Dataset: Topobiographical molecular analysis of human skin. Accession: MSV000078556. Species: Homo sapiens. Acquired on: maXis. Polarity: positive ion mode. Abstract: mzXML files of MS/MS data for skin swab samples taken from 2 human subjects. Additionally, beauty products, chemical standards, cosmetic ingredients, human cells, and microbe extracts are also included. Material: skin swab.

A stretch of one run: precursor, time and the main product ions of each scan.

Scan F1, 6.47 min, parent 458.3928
    133.0862	128
    166.0936	92
    177.1071	106
    209.1152	77
    227.1241	71
    291.2310	114
    315.1805	1000
    363.3109	102
    441.3211	717
    442.3248	198

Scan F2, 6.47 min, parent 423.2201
    116.9635	313
    121.1064	301
    133.0840	410
    170.0681	325
    301.1435	374
    307.1441	337
    323.7246	337
    326.7148	325
    420.2840	1000
    421.2743	723

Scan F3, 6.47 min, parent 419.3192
    105.0336	493
    106.0376	72
    133.0887	66
    163.0757	1000
    164.0790	239
    177.1142	63
    240.1539	81
    273.1670	75
    337.0970	72
    359.2551	69

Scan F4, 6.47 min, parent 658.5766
    208.0542	191
    293.1877	206
    324.1039	184
    365.1344	1000
    366.1375	213
    640.4612	220
    641.4784	355
    642.4901	199
    655.4370	206
    656.4920	433

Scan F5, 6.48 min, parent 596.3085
    105.0344	405
    106.0368	65
    149.0592	479
    163.0753	1000
    164.0772	165
    193.0858	301
    221.1201	136
    341.1018	295
    342.1053	79
    579.2134	62

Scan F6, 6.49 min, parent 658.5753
    89.0601	333
    97.1030	347
    221.1379	583
    365.1314	486
    366.1348	417
    628.2371	444
    640.4932	375
    641.4791	514
    642.4860	723
    656.4931	1000

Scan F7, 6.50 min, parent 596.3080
    105.0330	214
    149.0595	566
    163.0757	1000
    164.0809	84
    193.0864	409
    221.1198	136
    341.1022	428
    342.1069	96
    369.1333	140
    399.1458	144

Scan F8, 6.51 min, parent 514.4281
    133.0866	362
    417.2349	243
    497.3435	224
    505.8646	1000
    506.3622	401
    508.3382	612
    508.8316	224
    511.4130	184
    512.4151	197
    512.8245	309

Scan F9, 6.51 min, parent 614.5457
    133.0869	239
    177.1132	400
    221.1433	200
    337.1063	690
    429.3067	194
    595.4360	226
    597.4583	1000
    598.4657	271
    612.4017	258
    612.4627	484

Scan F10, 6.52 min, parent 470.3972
    133.0871	348
    177.1115	183
    362.2242	176
    461.8372	1000
    462.3398	714
    462.8448	220
    464.3164	505
    464.8173	234
    468.2905	245
    468.7986	212

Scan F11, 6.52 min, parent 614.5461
    191.1018	278
    297.1911	287
    337.1011	1000
    338.1140	417
    415.2543	452
    481.3094	287
    596.4471	296
    597.4595	722
    598.4629	617
    612.4703	539

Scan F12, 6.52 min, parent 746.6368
    102.0647	510
    133.0821	666
    144.1101	510
    265.1710	706
    332.8563	549
    451.3455	490
    483.3628	725
    615.9395	490
    729.5435	1000
    744.5430	647

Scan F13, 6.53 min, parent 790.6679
    198.1382	781
    263.1948	844
    359.2401	1000
    365.1404	719
    386.0477	781
    769.2673	750
    774.5284	812
    774.5754	812
    787.5554	719
    789.0402	750

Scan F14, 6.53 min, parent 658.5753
    177.1113	210
    271.2723	250
    348.1205	210
    386.7981	210
    459.2758	298
    505.5892	218
    639.4727	379
    641.4819	1000
    642.4788	274
    656.5008	298

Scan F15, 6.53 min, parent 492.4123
    171.1225	106
    323.7354	113
    384.2405	150
    395.2262	225
    475.3751	119
    483.8510	1000
    484.3502	225
    485.3539	126
    486.3248	184
    487.3343	109

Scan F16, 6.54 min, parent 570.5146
    133.0863	312
    177.1125	393
    221.1389	260
    265.1639	196
    327.2021	220
    337.0960	301
    371.2281	312
    553.4307	1000
    554.4312	335
    568.4329	254

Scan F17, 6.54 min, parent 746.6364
    133.0834	400
    177.1116	400
    321.1686	417
    333.1777	450
    506.9046	433
    547.3354	483
    622.8323	417
    727.3395	400
    729.5319	1000
    744.5475	517

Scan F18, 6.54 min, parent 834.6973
    133.0854	646
    221.1407	569
    265.1725	385
    309.1930	462
    485.3045	385
    516.9810	400
    751.5212	400
    817.5912	1000
    818.5852	585
    832.5938	400

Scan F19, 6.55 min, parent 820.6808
    105.0713	406
    127.1497	406
    133.0850	638
    441.2677	435
    635.3938	464
    803.5663	1000
    805.5652	623
    805.6071	594
    817.5942	449
    818.5873	478

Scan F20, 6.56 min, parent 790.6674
    131.0722	121
    177.1069	251
    271.2584	148
    478.4741	121
    713.3749	126
    773.5616	1000
    774.5607	439
    775.5698	251
    787.4750	134
    788.5433	144

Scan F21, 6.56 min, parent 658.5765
    133.0843	257
    171.0939	184
    177.1122	217
    332.1313	197
    337.1035	217
    365.1406	447
    415.2488	230
    640.4302	224
    641.4845	1000
    642.4886	421

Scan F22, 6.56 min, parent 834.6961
    149.0954	267
    175.0906	311
    183.1230	256
    200.0824	267
    266.2646	256
    520.1728	267
    641.4898	289
    817.5903	1000
    818.5949	267
    832.5936	656

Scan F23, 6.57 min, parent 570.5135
    133.0884	235
    199.1257	147
    221.1387	140
    265.1660	144
    315.2979	154
    371.2265	196
    372.2385	151
    553.4337	1000
    554.4352	400
    568.4397	165

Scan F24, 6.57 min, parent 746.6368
    133.0849	393
    197.0537	168
    265.1613	184
    353.2209	235
    489.2495	173
    597.4646	163
    729.5386	1000
    730.5441	265
    731.5452	250
    744.5413	204

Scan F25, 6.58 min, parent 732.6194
    133.0873	467
    177.1113	361
    221.1344	738
    265.1662	631
    315.2920	451
    547.3281	648
    715.5225	1000
    716.5203	377
    729.5355	631
    730.5434	500

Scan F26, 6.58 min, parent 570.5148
    133.0850	379
    177.1092	141
    221.1414	183
    243.1517	114
    265.1714	130
    353.2152	109
    371.2318	331
    509.3960	109
    553.4319	1000
    554.4330	424

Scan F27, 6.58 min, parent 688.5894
    133.0850	163
    169.1928	178
    177.1118	163
    301.2699	152
    309.1962	152
    503.3123	159
    504.3078	144
    671.4935	1000
    672.5058	356
    685.5062	205

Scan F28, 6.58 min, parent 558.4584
    133.0843	449
    163.0752	638
    177.1093	315
    333.1811	284
    458.7882	291
    549.8903	1000
    550.3957	890
    550.8942	299
    551.3113	386
    555.4368	276

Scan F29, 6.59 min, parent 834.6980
    113.0617	207
    133.0867	405
    145.0136	224
    177.1067	215
    221.1384	259
    253.1293	250
    817.5809	1000
    818.5807	517
    819.5972	215
    832.5498	233

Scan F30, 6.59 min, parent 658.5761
    133.0847	250
    177.1129	317
    221.1368	170
    265.1642	177
    271.2625	138
    315.2885	156
    459.2784	223
    641.4833	1000
    642.4854	354
    643.4866	198

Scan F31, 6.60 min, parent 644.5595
    133.0865	265
    177.1128	229
    221.1435	268
    257.2508	262
    301.2739	210
    309.1895	220
    459.2845	198
    627.4647	1000
    628.4685	375
    641.4827	247

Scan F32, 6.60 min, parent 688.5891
    133.0867	741
    177.1150	447
    237.1347	365
    302.2783	388
    309.1940	365
    345.2403	459
    671.4886	812
    672.5056	565
    685.5117	1000
    686.4975	541

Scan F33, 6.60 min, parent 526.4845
    133.0845	228
    177.1128	190
    221.1399	167
    265.1654	145
    271.2611	179
    315.2905	158
    327.2014	319
    328.2037	118
    509.4060	1000
    510.4081	339

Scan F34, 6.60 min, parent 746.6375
    133.0896	385
    177.1096	298
    221.1368	323
    265.1670	217
    309.1902	242
    434.9230	168
    729.5333	1000
    729.6033	224
    730.5422	193
    731.5393	230

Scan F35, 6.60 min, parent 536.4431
    133.0866	391
    377.2137	258
    439.2517	338
    527.8773	874
    528.3782	1000
    528.8862	331
    530.3511	430
    530.8549	291
    533.3967	258
    534.3380	252

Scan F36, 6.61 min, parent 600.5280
    133.0846	193
    177.1139	105
    221.1378	118
    265.1614	111
    301.2757	192
    365.1349	94
    371.2290	94
    415.2556	88
    583.4407	1000
    584.4473	318

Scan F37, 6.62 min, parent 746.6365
    133.0868	290
    177.1106	206
    309.1868	149
    315.2917	131
    316.2951	135
    441.2638	135
    547.3348	145
    729.5349	1000
    730.5347	406
    731.5221	145

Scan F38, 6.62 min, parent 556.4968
    133.0861	200
    177.1108	144
    221.1367	107
    257.2469	162
    301.2755	97
    371.2265	182
    458.7797	73
    539.4147	1000
    540.4156	385
    541.4243	109

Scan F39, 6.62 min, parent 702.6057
    133.0855	179
    163.0733	149
    221.1388	162
    315.2871	182
    343.1505	143
    365.1359	643
    605.4233	309
    685.5096	1000
    686.5094	260
    687.5178	156

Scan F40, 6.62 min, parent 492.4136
    133.0860	251
    392.7466	259
    393.2479	214
    395.2256	239
    483.8492	1000
    484.3517	867
    484.8487	475
    486.3296	344
    486.8293	161
    487.3311	138

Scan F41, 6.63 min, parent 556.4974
    133.0866	295
    177.1123	278
    221.1389	178
    257.2492	150
    265.1651	184
    301.2691	182
    371.2292	280
    539.4141	1000
    540.4196	340
    541.4231	139

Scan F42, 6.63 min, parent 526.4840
    133.0863	170
    177.1125	120
    221.1400	116
    265.1675	51
    271.2629	71
    315.2896	80
    327.2003	366
    509.4041	1000
    510.4087	307
    511.4047	75

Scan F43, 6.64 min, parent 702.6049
    133.0863	365
    163.0758	235
    177.1104	365
    221.1350	223
    365.1370	931
    397.2404	200
    503.3044	223
    605.4202	908
    685.5035	1000
    686.5093	419

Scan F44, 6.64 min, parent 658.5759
    133.0876	138
    178.1171	86
    265.1654	96
    315.2903	131
    353.2132	121
    415.2559	89
    459.2754	232
    561.3901	111
    641.4835	1000
    642.4801	467

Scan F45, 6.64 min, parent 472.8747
    133.0858	237
    370.7360	364
    373.2173	338
    461.8399	786
    462.3391	1000
    464.3142	786
    464.8175	454
    470.3498	425
    470.8527	603
    471.3531	302

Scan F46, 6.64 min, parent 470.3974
    133.0847	79
    370.7347	120
    451.3629	587
    452.3664	141
    461.8366	494
    462.3364	286
    462.8435	93
    464.3152	261
    464.8192	119
    468.3894	1000

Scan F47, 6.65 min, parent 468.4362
    133.0860	330
    177.1116	198
    221.1386	104
    257.2488	162
    283.1743	227
    301.2730	80
    362.2197	87
    451.3633	1000
    452.3665	285
    453.3651	61

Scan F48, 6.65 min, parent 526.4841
    133.0864	191
    177.1111	104
    221.1406	84
    271.2623	49
    315.2896	42
    327.2016	369
    421.3578	58
    509.4047	1000
    510.4081	305
    511.4124	79

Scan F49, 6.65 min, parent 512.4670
    133.0861	180
    177.1124	141
    221.1374	120
    239.1514	94
    257.2466	169
    301.2725	139
    327.2003	281
    328.2041	94
    495.3893	1000
    496.3929	203

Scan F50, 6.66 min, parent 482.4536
    133.0851	140
    177.1119	163
    183.2112	112
    221.1351	109
    271.2632	106
    283.1751	692
    315.2926	84
    465.3776	1000
    466.3777	269
    467.3850	55

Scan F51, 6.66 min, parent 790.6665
    117.0894	110
    133.0847	246
    161.1136	99
    221.1437	110
    591.3553	139
    693.4743	315
    694.4803	104
    773.5611	1000
    774.5658	305
    775.5579	99

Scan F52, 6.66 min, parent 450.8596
    340.2099	332
    340.7115	274
    351.1987	332
    439.8243	745
    440.3260	483
    440.8232	467
    442.3004	1000
    442.8063	807
    443.3006	274
    448.3374	309

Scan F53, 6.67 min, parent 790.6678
    133.0867	276
    177.1125	153
    265.1680	174
    315.2884	213
    353.2169	148
    693.4763	295
    694.4836	206
    729.5302	169
    773.5629	1000
    774.5689	535

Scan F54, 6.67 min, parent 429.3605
    102.0667	391
    133.0851	1000
    144.0779	562
    166.0876	295
    177.1112	486
    188.1007	753
    210.1171	733
    232.1300	505
    265.1657	305
    329.1843	609

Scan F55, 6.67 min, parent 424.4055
    133.0857	445
    151.0959	113
    177.1102	217
    239.1487	560
    240.1514	102
    257.2501	156
    318.1964	174
    363.3002	109
    407.3352	1000
    408.3376	305

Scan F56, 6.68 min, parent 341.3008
    105.0335	484
    106.0395	49
    157.0223	58
    157.0970	54
    163.0752	1000
    164.0782	145
    209.0937	51
    221.1060	70
    318.2002	58
    324.6589	61

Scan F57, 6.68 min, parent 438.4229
    133.0857	454
    175.0985	63
    177.1118	118
    183.2117	64
    221.1344	184
    239.1489	800
    240.1506	83
    315.2934	68
    421.3522	1000
    422.3548	341

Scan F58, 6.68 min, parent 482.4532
    133.0855	238
    177.1118	139
    195.1257	95
    221.1382	90
    283.1752	834
    284.1769	126
    450.2974	81
    465.3770	1000
    466.3820	292
    467.3845	114

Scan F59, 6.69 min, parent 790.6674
    117.0898	185
    133.0860	781
    177.1112	279
    221.1316	196
    271.2629	257
    353.2152	155
    485.2847	140
    694.4976	181
    773.5571	1000
    774.5704	479

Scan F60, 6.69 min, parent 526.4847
    133.0866	146
    177.1126	141
    183.2106	110
    221.1367	148
    265.1642	70
    315.2882	83
    327.2010	562
    328.2089	63
    509.4067	1000
    510.4082	306

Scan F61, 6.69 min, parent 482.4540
    133.0872	188
    177.1139	168
    183.2117	72
    239.1477	73
    271.2646	90
    283.1754	748
    284.1785	103
    315.2898	74
    465.3787	1000
    466.3836	288

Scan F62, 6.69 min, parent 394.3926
    127.1448	154
    133.0862	199
    145.0999	70
    177.1138	313
    195.1218	835
    196.1259	97
    260.1459	81
    296.6909	73
    377.3266	1000
    378.3261	229

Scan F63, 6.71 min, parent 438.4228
    133.0865	238
    177.1132	148
    178.1185	82
    183.2116	63
    221.1423	82
    239.1485	973
    240.1519	100
    421.3531	1000
    422.3544	227
    423.3563	59

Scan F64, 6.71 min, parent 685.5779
    133.0859	1000
    177.1128	812
    221.1372	220
    271.2608	226
    309.1937	258
    315.2878	392
    316.2929	269
    325.1967	360
    503.3133	688
    504.2959	237

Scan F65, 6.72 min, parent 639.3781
    117.0922	87
    177.1125	120
    221.1363	108
    271.2636	90
    325.1989	1000
    326.2036	169
    337.1058	944
    338.1075	224
    341.1701	111
    459.2787	157

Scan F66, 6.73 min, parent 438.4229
    133.0858	360
    177.1107	61
    183.2128	104
    221.1395	84
    239.1487	917
    240.1518	160
    241.1498	56
    377.3224	82
    421.3525	1000
    422.3546	272

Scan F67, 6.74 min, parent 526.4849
    133.0862	205
    177.1127	120
    183.2082	98
    221.1384	84
    315.2928	122
    327.2023	652
    328.2038	104
    509.4051	1000
    510.4094	388
    511.4072	68

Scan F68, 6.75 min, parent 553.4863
    133.0863	1000
    177.1111	646
    183.2120	338
    221.1393	417
    227.2344	239
    265.1631	229
    271.2626	447
    315.2902	388
    371.2289	998
    372.2297	239

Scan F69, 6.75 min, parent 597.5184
    127.1464	248
    133.0855	1000
    177.1114	884
    183.2109	382
    221.1373	557
    265.1644	315
    271.2638	479
    315.2924	376
    415.2529	764
    416.2628	412

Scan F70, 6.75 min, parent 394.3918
    133.0853	220
    134.0908	34
    151.0943	51
    177.1116	77
    183.2076	31
    195.1230	1000
    195.1505	40
    196.1257	72
    377.3267	423
    378.3270	160

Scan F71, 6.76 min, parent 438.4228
    133.0856	148
    151.0954	55
    177.1112	154
    183.2103	50
    221.1419	51
    239.1493	1000
    240.1511	104
    340.2136	37
    421.3518	618
    422.3553	164

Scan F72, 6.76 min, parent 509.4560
    133.0862	398
    177.1115	507
    221.1386	172
    222.1405	135
    239.1492	223
    265.1646	133
    283.1754	167
    327.2012	1000
    328.2037	387
    421.3499	130

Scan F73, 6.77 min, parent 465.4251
    127.1464	115
    133.0856	526
    134.0911	117
    177.1118	253
    178.1148	130
    239.1498	253
    271.2617	125
    283.1750	1000
    284.1810	96
    421.3465	120

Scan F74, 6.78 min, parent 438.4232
    133.0862	225
    177.1130	104
    183.2117	30
    239.1496	1000
    240.1528	117
    271.2616	44
    315.2890	46
    421.3534	704
    422.3564	233
    423.3586	42

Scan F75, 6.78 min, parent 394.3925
    107.0688	37
    124.0827	24
    133.0868	131
    151.0961	51
    177.1133	73
    195.1227	1000
    196.1260	118
    197.1329	43
    377.3263	510
    378.3307	191

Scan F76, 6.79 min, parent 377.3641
    127.1457	74
    133.0866	465
    151.0982	98
    177.1132	231
    183.2101	102
    195.1231	1000
    196.1263	105
    289.2860	71
    354.7362	80
    375.0720	74

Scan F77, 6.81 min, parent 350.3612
    114.1361	72
    121.1010	45
    127.1480	73
    133.0858	274
    141.1634	52
    151.0969	1000
    153.1016	100
    184.2160	64
    333.3013	345
    334.3072	98

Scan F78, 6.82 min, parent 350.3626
    113.1333	74
    133.0864	144
    135.0307	31
    151.0963	1000
    152.0984	54
    169.1231	32
    183.2072	74
    271.2644	46
    333.3000	377
    334.3051	35

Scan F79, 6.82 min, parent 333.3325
    102.9463	63
    105.0317	387
    106.0374	71
    133.0864	121
    149.0602	1000
    150.0634	129
    151.0971	338
    152.0975	69
    208.8551	63
    289.2012	66

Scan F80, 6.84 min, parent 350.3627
    113.1323	101
    127.1493	82
    133.0858	265
    141.1699	73
    151.0967	1000
    152.1002	85
    183.2094	124
    251.1184	76
    256.1051	82
    333.2999	442

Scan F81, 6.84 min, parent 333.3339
    105.0330	516
    149.0600	1000
    149.1269	83
    150.0661	285
    151.0952	484
    183.2171	70
    214.0851	74
    241.1840	67
    271.1039	70
    331.1840	138

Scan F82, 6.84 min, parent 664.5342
    117.0882	338
    199.1665	325
    325.1964	1000
    365.1359	825
    446.1439	400
    457.3630	313
    579.6748	363
    660.4976	363
    661.5101	575
    662.9385	325

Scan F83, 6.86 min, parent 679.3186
    243.0649	28
    243.1455	28
    337.1036	562
    338.1082	133
    365.1359	1000
    366.1380	217
    367.1429	47
    397.1935	27
    556.4707	31
    580.9152	28

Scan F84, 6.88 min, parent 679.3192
    337.1049	534
    338.1107	136
    339.1108	44
    349.0261	29
    365.1357	1000
    366.1393	227
    367.1415	42
    368.1452	34
    583.1553	24
    677.4841	52

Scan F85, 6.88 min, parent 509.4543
    133.0863	767
    177.1122	367
    183.2110	326
    221.1419	141
    239.1495	148
    271.2632	126
    284.1740	104
    315.2819	126
    327.2019	1000
    328.2069	267

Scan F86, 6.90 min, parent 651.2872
    99.0463	53
    125.0923	53
    231.1962	53
    258.1072	49
    285.1247	51
    325.1965	53
    337.1051	1000
    338.1061	179
    365.1361	150
    366.1362	89

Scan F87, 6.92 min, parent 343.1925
    105.0340	405
    106.0354	93
    106.0559	62
    133.1040	52
    149.0542	45
    163.0751	1000
    164.0758	121
    165.0831	83
    227.1062	45
    301.1493	55

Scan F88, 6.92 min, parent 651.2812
    150.1387	45
    168.1215	42
    199.1274	43
    311.2568	60
    322.0849	45
    337.1044	1000
    338.1074	303
    339.1086	62
    365.1355	182
    366.1372	64

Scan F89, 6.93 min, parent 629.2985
    105.0329	885
    148.0799	657
    256.2357	971
    293.2082	685
    315.1364	771
    316.8398	771
    337.1015	885
    338.1021	857
    373.2144	914
    611.4594	1000

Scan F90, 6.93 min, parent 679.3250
    179.1149	26
    212.1319	31
    337.1050	460
    338.1069	110
    343.8492	33
    365.1357	1000
    366.1406	200
    367.1463	71
    416.8507	32
    677.4839	112

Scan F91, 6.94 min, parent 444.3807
    127.1509	1000
    129.0501	667
    132.0487	900
    152.9336	734
    202.9697	700
    235.1703	900
    249.1062	700
    282.2315	867
    360.0847	767
    442.4270	734

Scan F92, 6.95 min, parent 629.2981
    165.0830	838
    177.1089	622
    253.1705	838
    256.2375	919
    259.9182	757
    261.1097	865
    325.2029	784
    337.0994	1000
    431.1789	649
    449.3034	676

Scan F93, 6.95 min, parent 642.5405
    255.2329	1000
    256.2324	321
    325.1983	141
    328.3268	103
    365.1354	175
    406.3193	103
    430.2258	103
    444.1138	115
    625.4552	303
    626.4560	120

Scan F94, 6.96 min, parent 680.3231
    337.1056	554
    337.8917	23
    338.1073	132
    339.1129	22
    358.3023	26
    365.1358	1000
    365.2718	22
    366.1381	191
    367.1422	38
    677.4868	47

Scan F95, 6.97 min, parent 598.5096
    133.0863	148
    177.1185	101
    255.2314	1000
    256.2354	209
    302.8041	69
    315.2961	99
    337.1030	150
    353.2227	74
    581.4268	286
    582.4322	126

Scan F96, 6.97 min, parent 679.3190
    133.0833	28
    284.0414	28
    337.1051	417
    338.1084	160
    339.1109	46
    340.3411	29
    365.1353	1000
    366.1409	277
    367.1481	35
    677.4705	29

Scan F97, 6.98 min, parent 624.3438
    105.0334	428
    163.0757	1000
    164.0774	133
    189.1117	91
    221.1175	211
    311.2609	105
    369.1346	182
    370.1383	116
    427.1712	98
    451.9285	102

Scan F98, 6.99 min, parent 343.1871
    105.0340	396
    106.0350	105
    131.0339	37
    143.1474	39
    163.0758	1000
    164.0762	42
    164.1519	41
    165.0242	39
    294.0359	48
    301.1415	46

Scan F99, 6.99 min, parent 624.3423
    105.0344	571
    163.0753	1000
    164.0797	143
    221.1208	206
    365.1323	129
    369.1336	254
    427.1742	108
    445.2416	94
    549.6865	115
    607.2524	122

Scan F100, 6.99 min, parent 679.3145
    136.9504	26
    205.1422	28
    285.2824	33
    337.1046	546
    338.1101	88
    365.1361	1000
    366.1397	248
    367.1421	94
    669.9371	32
    676.4941	43
